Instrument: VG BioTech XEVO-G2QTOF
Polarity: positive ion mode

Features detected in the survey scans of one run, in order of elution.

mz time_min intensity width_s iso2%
123.078 3.47 2.0e2 3 -
202.167 3.47 1.8e2 3 -
182.987 3.47 1.6e2 2 -
435.154 3.47 1.3e2 6 -
531.109 3.47 1.3e2 3 -
423.144 3.47 1.3e2 3 -
428.244 3.48 6.3e2 2 -
211.129 3.48 5.6e2 2 -
488.278 3.48 4.4e2 3 -
163.110 3.48 3.9e2 4 -
436.103 3.48 2.5e2 3 -
355.108 3.48 2.3e2 3 -
432.242 3.48 1.8e2 3 -
757.215 3.48 1.7e2 6 -
112.019 3.48 1.3e2 5 -
594.135 3.49 4.1e2 5 -
145.049 3.49 2.4e2 4 -
167.108 3.49 1.8e2 9 -
186.955 3.49 1.6e2 8 -
534.251 3.49 1.3e2 5 -
595.162 3.49 1.3e2 7 -
240.160 3.50 6.8e2 4 -
312.123 3.50 2.8e2 5 -
215.073 3.50 2.4e2 5 -
233.092 3.50 2.0e2 5 -
503.250 3.50 1.5e2 6 -
197.116 3.51 6.8e2 6 -
500.248 3.51 3.7e2 8 -
498.215 3.51 1.7e2 3 -
165.050 3.51 1.4e2 5 -
217.154 3.51 1.3e2 6 -
822.294 3.54 3.2e2 6 -
154.992 3.54 1.4e2 10 -
624.294 3.54 2.0e2 7 -
498.226 3.54 1.8e2 8 -
734.314 3.55 1.4e2 5 -
469.122 3.56 3.1e2 3 -
359.172 3.56 2.7e2 7 -
465.168 3.56 2.1e2 4 -
767.210 3.56 1.9e2 5 -
164.037 3.56 1.8e2 5 -
121.031 3.56 1.8e2 4 -
293.108 3.56 1.7e2 4 -
109.102 3.56 1.5e2 7 -
518.262 3.56 1.4e2 6 -
486.118 3.57 5.7e2 3 -
97.028 3.57 2.9e2 4 -
469.133 3.58 4.5e2 4 -
121.027 3.58 3.7e2 3 -
115.039 3.58 3.4e2 3 -
487.109 3.58 3.1e2 4 -
589.214 3.58 1.8e2 3 -
369.030 3.58 1.8e2 3 -
465.187 3.58 1.6e2 5 -
586.238 3.58 1.6e2 3 -
251.167 3.58 1.2e2 5 -
464.176 3.59 6.5e2 3 -
85.029 3.59 1.8e2 3 -
234.021 3.59 1.7e2 3 -
149.094 3.59 1.4e2 4 -
131.085 3.60 2.0e2 5 -
172.096 3.60 1.7e2 4 -
191.101 3.61 2.3e2 4 -
361.100 3.61 1.3e2 4 -
492.218 3.61 2.2e2 3 -
175.143 3.61 1.3e2 2 -
343.086 3.62 3.6e2 5 -
255.194 3.62 2.8e2 2 -
191.146 3.62 1.5e2 3 -
158.961 3.62 7.8e2 8 -
530.263 3.62 2.4e2 5 -
498.220 3.62 1.7e2 6 -
182.988 3.62 1.6e2 3 -
128.953 3.62 1.5e2 8 -
171.991 3.62 1.4e2 2 -
163.112 3.63 4.5e2 3 -
530.247 3.63 3.6e2 4 -
499.245 3.63 2.4e2 2 -
130.969 3.63 1.7e2 3 -
325.084 3.63 1.5e2 6 -
501.247 3.63 1.5e2 5 -
355.107 3.63 1.4e2 2 -
377.129 3.64 3.3e2 3 -
141.090 3.64 2.8e2 2 -
110.019 3.64 2.6e2 7 -
476.195 3.64 2.4e2 2 -
330.135 3.64 2.1e2 4 -
592.303 3.64 1.9e2 3 -
112.017 3.64 1.8e2 7 -
186.957 3.64 1.7e2 9 -
345.137 3.64 1.5e2 6 -
195.064 3.65 4.0e2 5 -
169.978 3.65 2.2e2 8 -
151.039 3.65 2.1e2 5 -
176.072 3.65 2.0e2 6 -
203.182 3.65 1.7e2 4 -
500.249 3.66 7.5e2 7 -
500.278 3.66 2.8e2 4 -
161.135 3.66 2.0e2 3 -
159.118 3.66 1.7e2 5 -
506.203 3.66 1.6e2 5 -
165.057 3.66 1.4e2 4 -
500.222 3.69 2.4e2 5 -
219.104 3.69 2.1e2 6 -
277.096 3.70 3.6e2 4 -
734.313 3.70 3.5e2 4 -
503.186 3.70 3.1e2 4 -
711.279 3.70 2.7e2 5 -
589.379 3.70 2.5e2 4 -
105.070 3.71 3.5e2 3 -
459.297 3.71 3.0e2 5 -
181.125 3.71 2.7e2 5 -
436.153 3.71 2.6e2 14 -
519.191 3.71 2.3e2 7 -
153.125 3.71 2.2e2 4 -
478.227 3.71 2.1e2 7 -
427.311 3.71 1.7e2 7 -
543.228 3.72 5.1e2 9 -
477.298 3.72 2.5e2 8 -
217.154 3.72 2.2e2 4 -
436.159 3.72 2.2e2 7 -
135.114 3.72 1.7e2 7 -
647.234 3.72 1.6e2 10 -
626.392 3.74 7.3e2 8 -
195.100 3.74 5.5e2 4 -
235.173 3.74 3.3e2 8 -
181.119 3.74 2.1e2 5 -
177.091 3.74 1.7e2 10 -
571.353 3.74 1.4e2 8 -
209.155 3.74 1.3e2 8 -
117.068 3.75 4.5e2 4 -
949.496 3.75 2.6e2 7 -
543.213 3.75 2.2e2 9 -
853.316 3.75 1.5e2 7 -
601.231 3.75 1.4e2 7 -
223.096 3.77 7.1e2 8 -
417.174 3.77 7.1e2 8 -
217.072 3.77 7.1e2 7 -
245.138 3.77 7.0e2 7 -
296.099 3.77 6.1e2 9 -
843.290 3.77 5.8e2 5 -
414.168 3.77 4.9e2 8 -
227.128 3.77 4.8e2 6 -
155.107 3.77 3.1e2 7 -
139.076 3.77 2.9e2 7 -
191.105 3.77 2.8e2 12 -
355.100 3.77 2.3e2 8 -
119.085 3.77 1.7e2 10 -
109.026 3.77 1.6e2 16 -
223.106 3.77 1.6e2 8 -
503.083 3.77 1.4e2 8 -
707.177 3.77 1.4e2 9 -
165.057 3.77 1.3e2 17 -
325.105 3.79 3.0e2 9 -
219.183 3.79 2.7e2 5 -
219.173 3.82 7.1e2 7 -
197.117 3.82 3.7e2 11 -
203.180 3.82 3.6e2 9 -
852.310 3.82 1.9e2 11 -
137.061 3.82 1.6e2 6 -
147.077 3.84 1.7e2 3 -
207.101 3.85 4.3e2 6 -
626.385 3.85 3.9e2 12 -
107.085 3.85 3.8e2 4 -
371.148 3.87 7.5e2 5 -
219.086 3.87 3.2e2 6 -
855.329 3.87 1.8e2 3 -
640.286 3.87 1.3e2 9 -
212.144 3.87 1.2e2 3 -
422.198 3.88 7.5e2 7 -
501.274 3.88 4.6e2 10 -
607.277 3.88 4.3e2 8 -
207.139 3.88 2.6e2 6 -
163.112 3.88 2.1e2 5 -
181.122 3.88 1.6e2 6 -
182.983 3.88 1.3e2 7 -
583.222 3.90 6.1e2 5 -
435.148 3.90 5.9e2 3 -
85.029 3.90 3.5e2 6 -
417.166 3.90 3.0e2 7 -
227.130 3.90 2.8e2 8 -
211.063 3.90 1.5e2 6 -
886.364 3.90 1.3e2 6 -
1020.471 3.92 6.0e2 5 -
215.130 3.92 5.8e2 5 -
179.107 3.92 3.5e2 5 -
182.082 3.92 3.2e2 6 -
626.307 3.92 2.8e2 6 -
245.131 3.92 2.6e2 9 -
811.354 3.92 1.8e2 14 -
884.333 3.92 1.5e2 11 -
626.293 3.96 3.0e2 8 -
792.269 3.96 2.6e2 5 -
171.995 3.96 1.6e2 9 -
139.075 3.97 3.3e2 8 -
251.166 3.97 2.7e2 13 -
608.267 3.97 2.4e2 6 -
185.079 3.98 3.4e2 8 -
167.070 3.98 2.8e2 3 -
774.243 3.98 2.2e2 4 -
